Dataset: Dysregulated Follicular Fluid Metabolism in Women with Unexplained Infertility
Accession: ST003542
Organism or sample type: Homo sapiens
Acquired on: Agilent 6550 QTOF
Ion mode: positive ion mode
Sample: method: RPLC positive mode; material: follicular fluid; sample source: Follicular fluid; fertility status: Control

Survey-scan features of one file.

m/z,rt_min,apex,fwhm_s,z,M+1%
484.6288,21.68,5.3e2,95,-,-
164.0441,21.68,5.3e2,28,-,-
102.1259,21.68,3.8e2,19,-,-
184.0650,21.68,3.1e2,8,-,-
178.1041,21.70,6.4e2,32,-,-
101.0181,21.70,6.3e2,22,-,-
129.9694,21.70,5.6e2,40,-,-
250.0546,21.70,5.2e2,12,-,-
418.6571,21.70,4.6e2,34,-,-
177.1232,21.70,4.2e2,12,-,-
144.0404,21.70,3.8e2,10,-,-
207.1339,21.70,3.8e2,11,-,-
510.8326,21.70,3.6e2,13,-,-
279.0727,21.70,2.9e2,10,-,-
334.9452,21.76,4.5e2,25,-,-
312.7521,21.76,3.7e2,9,-,-
297.2374,21.76,3.6e2,16,-,-
282.2750,21.76,3.6e2,12,-,-
150.9834,21.76,3.5e2,13,-,-
263.2329,21.76,3.1e2,19,-,-
258.9648,21.76,3.1e2,11,-,-
100.0806,21.77,6.0e3,22,-,-
147.0520,21.77,1.6e3,30,-,-
111.0084,21.77,7.9e2,49,-,-
235.0910,21.77,6.6e2,103,-,-
133.0612,21.77,6.4e2,19,-,-
281.0898,21.77,6.4e2,30,-,-
241.0454,21.77,5.7e2,21,-,-
166.0834,21.77,5.1e2,37,-,-
214.0125,21.77,4.4e2,22,-,-
163.1084,21.77,4.2e2,14,-,-
249.9792,21.77,4.0e2,19,-,-
313.2696,21.77,4.0e2,30,-,-
114.9660,21.77,3.4e2,29,-,-
126.0897,21.79,4.1e2,12,-,-
140.9868,21.79,4.1e2,26,-,-
275.9768,21.79,3.9e2,13,-,-
227.0763,21.79,3.8e2,14,-,-
139.0153,21.79,3.3e2,6,-,-
324.7322,21.79,2.9e2,13,-,-
